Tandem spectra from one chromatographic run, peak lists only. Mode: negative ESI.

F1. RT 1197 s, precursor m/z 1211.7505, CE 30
Strong, > 50 %:
152.996 279.233
Medium, 15–50 %:
78.959 305.249
Weak, ≤ 15 %:
415.225 433.236

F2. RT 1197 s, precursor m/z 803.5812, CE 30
Strong, > 50 %:
78.959 168.043 743.607
Weak, ≤ 15 %:
355.264

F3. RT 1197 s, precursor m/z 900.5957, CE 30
Strong, > 50 %:
112.986
Weak, ≤ 15 %:
279.235 574.534 803.220

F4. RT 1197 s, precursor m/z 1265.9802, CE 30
Strong, > 50 %:
87.009
Medium, 15–50 %:
64.965 172.916 283.170 290.088 399.033 410.265 436.966 704.970
Weak, ≤ 15 %:
54.962

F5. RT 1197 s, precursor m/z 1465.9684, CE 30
Strong, > 50 %:
89.934 257.165 258.106 434.108 466.310 503.189 600.383 642.316 693.287 859.465 902.990

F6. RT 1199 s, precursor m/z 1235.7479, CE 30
Strong, > 50 %:
152.996
Medium, 15–50 %:
78.959 279.233
Weak, ≤ 15 %:
106.921 138.176 281.249 351.916 380.255 408.867 421.750 476.479 707.675

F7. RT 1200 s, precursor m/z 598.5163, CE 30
Strong, > 50 %:
61.988

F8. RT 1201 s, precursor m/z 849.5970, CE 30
Strong, > 50 %:
61.988
Weak, ≤ 15 %:
78.959 221.017 283.264 311.169 313.165 357.955 699.577

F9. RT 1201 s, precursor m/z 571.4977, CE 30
Strong, > 50 %:
151.013 215.189 351.729 426.901 472.706

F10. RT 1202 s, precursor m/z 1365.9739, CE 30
Strong, > 50 %:
155.085 282.777 298.373 339.698 351.896 400.261 476.124 508.137 521.284

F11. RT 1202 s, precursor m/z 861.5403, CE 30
Strong, > 50 %:
325.184 329.248
Medium, 15–50 %:
61.988 279.233 283.265 284.268 285.259 307.265
Weak, ≤ 15 %:
84.884 140.013 237.251 330.249 617.494 776.554 829.815

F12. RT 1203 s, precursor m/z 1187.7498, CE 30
Strong, > 50 %:
152.996 279.233
Medium, 15–50 %:
78.959
Weak, ≤ 15 %:
281.249 415.226 433.236 435.252

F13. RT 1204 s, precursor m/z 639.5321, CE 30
Strong, > 50 %:
61.988

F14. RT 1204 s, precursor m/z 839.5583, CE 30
Strong, > 50 %:
329.248
Medium, 15–50 %:
284.265 285.259 309.279 310.283 464.316 776.549
Weak, ≤ 15 %:
68.078 73.099

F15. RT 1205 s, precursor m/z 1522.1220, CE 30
Strong, > 50 %:
281.250
Medium, 15–50 %:
283.263 329.250 491.377 868.048
Weak, ≤ 15 %:
57.246 60.837 68.464 78.834 129.642 228.457 511.478 603.525

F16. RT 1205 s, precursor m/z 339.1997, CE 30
Strong, > 50 %:
339.200
Weak, ≤ 15 %:
69.959 91.873 106.872 163.113 180.984 183.012 216.041 235.022 238.798

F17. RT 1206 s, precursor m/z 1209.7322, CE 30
Strong, > 50 %:
152.996 279.233
Weak, ≤ 15 %:
71.024 76.021 78.959 127.084 149.909 267.232 281.247 468.263

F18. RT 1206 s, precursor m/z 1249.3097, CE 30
Strong, > 50 %:
91.022 165.041 223.027
Medium, 15–50 %:
308.713 308.750 317.841 581.786 806.333

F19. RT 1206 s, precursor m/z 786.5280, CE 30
Strong, > 50 %:
255.233
Medium, 15–50 %:
283.264 718.536
Weak, ≤ 15 %:
69.098 242.193 316.776 654.612

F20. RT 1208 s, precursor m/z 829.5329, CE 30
Strong, > 50 %:
78.959 168.043 769.625
Medium, 15–50 %:
281.248
Weak, ≤ 15 %:
61.988 282.252 283.264

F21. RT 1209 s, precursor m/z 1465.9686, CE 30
Strong, > 50 %:
54.960 117.943 205.802 329.350 656.190 671.068 765.785 1446.793

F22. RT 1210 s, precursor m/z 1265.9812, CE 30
Strong, > 50 %:
61.988 85.114 101.872 105.037 352.212 512.066 766.352 848.960 903.458

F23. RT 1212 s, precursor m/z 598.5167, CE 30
Strong, > 50 %:
61.988

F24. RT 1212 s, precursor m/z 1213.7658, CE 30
Strong, > 50 %:
152.996 279.233
Medium, 15–50 %:
78.959
Weak, ≤ 15 %:
279.261 307.264 597.557 1170.123

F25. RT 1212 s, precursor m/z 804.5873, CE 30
Strong, > 50 %:
78.959 168.043 744.615
Medium, 15–50 %:
255.232 281.249 359.295 743.613 745.617
Weak, ≤ 15 %:
327.235 355.264 804.585

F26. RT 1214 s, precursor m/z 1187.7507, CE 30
Strong, > 50 %:
152.996 279.233
Medium, 15–50 %:
78.959 281.249
Weak, ≤ 15 %:
171.007 415.226 433.237 697.482

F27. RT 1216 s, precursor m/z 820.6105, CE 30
Strong, > 50 %:
78.959 255.233 760.623
Medium, 15–50 %:
61.988 168.043 269.248 283.264 297.280 311.297 357.281 759.622
Weak, ≤ 15 %:
57.895 169.046 303.234 305.247 329.250 605.354 816.747

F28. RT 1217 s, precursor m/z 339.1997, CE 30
Strong, > 50 %:
339.200
Weak, ≤ 15 %:
143.910 183.012 292.325

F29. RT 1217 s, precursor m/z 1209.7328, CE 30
Strong, > 50 %:
152.996 279.233
Medium, 15–50 %:
78.959 281.248
Weak, ≤ 15 %:
75.987 111.034 113.995 167.182 181.218 254.943 591.214 650.722 824.132

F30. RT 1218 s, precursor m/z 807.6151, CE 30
Strong, > 50 %:
78.959 168.043 757.623
Medium, 15–50 %:
255.232 256.237 283.264
Weak, ≤ 15 %:
281.248 284.268 746.620 747.614 758.619

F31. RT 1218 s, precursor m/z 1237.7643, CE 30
Strong, > 50 %:
152.996
Medium, 15–50 %:
279.233 281.248
Weak, ≤ 15 %:
67.972 78.959 86.912 460.742 526.877 1006.776 1232.088

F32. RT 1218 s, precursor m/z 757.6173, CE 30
Strong, > 50 %:
78.959 168.043 757.621
Weak, ≤ 15 %:
66.931 69.015 160.832

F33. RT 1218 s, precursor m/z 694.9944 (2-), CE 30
Strong, > 50 %:
482.900 570.956
Medium, 15–50 %:
58.202 73.654 76.605 93.279 115.921 123.800 158.975 161.916 181.059 282.543 355.765 356.764 498.898 762.018 829.540 918.278

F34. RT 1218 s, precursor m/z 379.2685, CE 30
Strong, > 50 %:
85.914 96.077 139.894 210.973 228.275 311.170 341.189

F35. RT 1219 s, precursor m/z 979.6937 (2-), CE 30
Strong, > 50 %:
91.809 279.234 281.250
Medium, 15–50 %:
112.985 165.922 227.620 642.142 751.285 786.622 790.652 850.436 924.166 1808.209
Weak, ≤ 15 %:
58.666 66.617 93.509 113.203 244.508

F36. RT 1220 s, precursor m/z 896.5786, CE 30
Strong, > 50 %:
327.233
Medium, 15–50 %:
53.955 72.988 107.996 158.948 283.243 688.439 828.583 836.620

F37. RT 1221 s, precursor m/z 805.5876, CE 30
Strong, > 50 %:
78.959 168.043 745.622
Medium, 15–50 %:
328.234 329.240 331.265 805.585
Weak, ≤ 15 %:
140.011 196.037 255.234 281.249 282.251 284.246 327.235 332.267 359.295 744.611 745.503

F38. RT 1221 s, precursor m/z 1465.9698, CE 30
Strong, > 50 %:
348.018 447.320 825.541 840.547 843.999

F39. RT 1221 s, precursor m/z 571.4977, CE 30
Strong, > 50 %:
91.808
Medium, 15–50 %:
51.557 51.924 54.754 73.684 126.599 148.163 237.419 289.556 349.071

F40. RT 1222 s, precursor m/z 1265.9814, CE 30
Strong, > 50 %:
109.962 194.150 346.662 438.962 530.025 537.406 1002.215 1060.516

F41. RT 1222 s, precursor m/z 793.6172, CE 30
Strong, > 50 %:
255.233
Medium, 15–50 %:
256.236 283.265 284.267 329.248 330.252 733.598
Weak, ≤ 15 %:
78.959 140.012 285.258 286.263 480.306

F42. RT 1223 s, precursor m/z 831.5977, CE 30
Strong, > 50 %:
281.248
Medium, 15–50 %:
78.959 168.043 283.264 772.583
Weak, ≤ 15 %:
98.980 132.916 152.996 275.087 279.232 280.236 325.310 326.314 328.236 371.825 771.624

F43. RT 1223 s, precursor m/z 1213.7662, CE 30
Strong, > 50 %:
152.996
Medium, 15–50 %:
78.959 279.233
Weak, ≤ 15 %:
96.970 281.249 305.248 307.264 433.238

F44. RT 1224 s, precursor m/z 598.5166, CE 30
Strong, > 50 %:
61.988

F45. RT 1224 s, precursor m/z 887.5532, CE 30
Strong, > 50 %:
61.988 112.986 327.234
Medium, 15–50 %:
59.013 95.875 230.884 240.790 262.882 283.242 359.849 367.738 557.038 802.584 879.555

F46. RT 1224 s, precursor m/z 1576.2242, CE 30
Strong, > 50 %:
91.810 283.241 327.232
Medium, 15–50 %:
74.802 80.584 91.805 98.075 179.595 247.363 349.643 364.557 609.170 620.533 712.090 802.570 871.707 1219.678 1344.810

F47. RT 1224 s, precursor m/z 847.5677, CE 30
Strong, > 50 %:
78.959 168.043 281.249 295.264 331.265 332.268 779.583
Medium, 15–50 %:
282.252 296.268 297.280 787.617
Weak, ≤ 15 %:
79.104 97.960 183.894 283.264 324.350 391.092 597.461

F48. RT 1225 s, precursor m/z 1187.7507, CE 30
Strong, > 50 %:
152.996 279.233
Medium, 15–50 %:
78.959 281.248
Weak, ≤ 15 %:
96.969 415.226 433.237 697.479

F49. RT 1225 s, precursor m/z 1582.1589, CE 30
Strong, > 50 %:
91.809 331.265
Medium, 15–50 %:
327.232
Weak, ≤ 15 %:
56.762 64.703 75.507 86.503 106.417 115.753 168.595 172.008 207.487 237.587 332.268 334.719 540.140 812.467 1517.653

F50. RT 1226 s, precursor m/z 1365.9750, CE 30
Strong, > 50 %:
53.002 70.953 91.887 131.938 134.985 243.834 330.132 427.710 518.089 917.334

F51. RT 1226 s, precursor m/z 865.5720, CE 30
Strong, > 50 %:
327.233 802.573
Medium, 15–50 %:
61.988 145.078 308.935 328.973 492.342

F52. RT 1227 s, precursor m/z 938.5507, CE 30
Strong, > 50 %:
327.233
Medium, 15–50 %:
64.089 283.245 353.405 492.345 802.579 909.712
Weak, ≤ 15 %:
59.931

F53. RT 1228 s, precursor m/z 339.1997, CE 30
Strong, > 50 %:
339.200
Weak, ≤ 15 %:
59.970 60.057 108.110 183.011 187.908

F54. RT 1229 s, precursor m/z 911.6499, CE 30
Strong, > 50 %:
112.986
Weak, ≤ 15 %:
56.088 72.107 91.912 131.138 311.296 646.689

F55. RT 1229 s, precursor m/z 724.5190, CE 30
Strong, > 50 %:
115.921
Medium, 15–50 %:
158.975

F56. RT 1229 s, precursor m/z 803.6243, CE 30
Strong, > 50 %:
78.959 283.243 327.233 328.236
Medium, 15–50 %:
59.013 140.012 168.043 196.038 284.246 474.334 475.339 492.345 493.350 743.610
Weak, ≤ 15 %:
229.196 230.198 295.300 296.305

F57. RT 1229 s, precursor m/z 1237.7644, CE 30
Strong, > 50 %:
152.996
Medium, 15–50 %:
281.248
Weak, ≤ 15 %:
78.959 147.859 209.210 279.233 553.548 791.559

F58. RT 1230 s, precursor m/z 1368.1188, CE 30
Strong, > 50 %:
327.233
Medium, 15–50 %:
65.077 78.959 96.052 142.961 492.348 549.839 619.115 802.574 935.192 1319.809

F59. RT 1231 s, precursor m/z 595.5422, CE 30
Strong, > 50 %:
181.183 291.193 310.207 398.188 400.872

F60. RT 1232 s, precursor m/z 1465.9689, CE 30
Strong, > 50 %:
76.011 135.122 438.973 550.503 650.717 696.311 715.085 763.451 1103.295 1422.471

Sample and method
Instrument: Thermo Q Exactive Orbitrap
Run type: pooled QC
Method: negative mode
Sample: chromatography: Reversed phase; Imtakt Cadenza CD-C18 (150 x 2.1mm, 3um); treatment: Control Diet; genotype: WT
Project: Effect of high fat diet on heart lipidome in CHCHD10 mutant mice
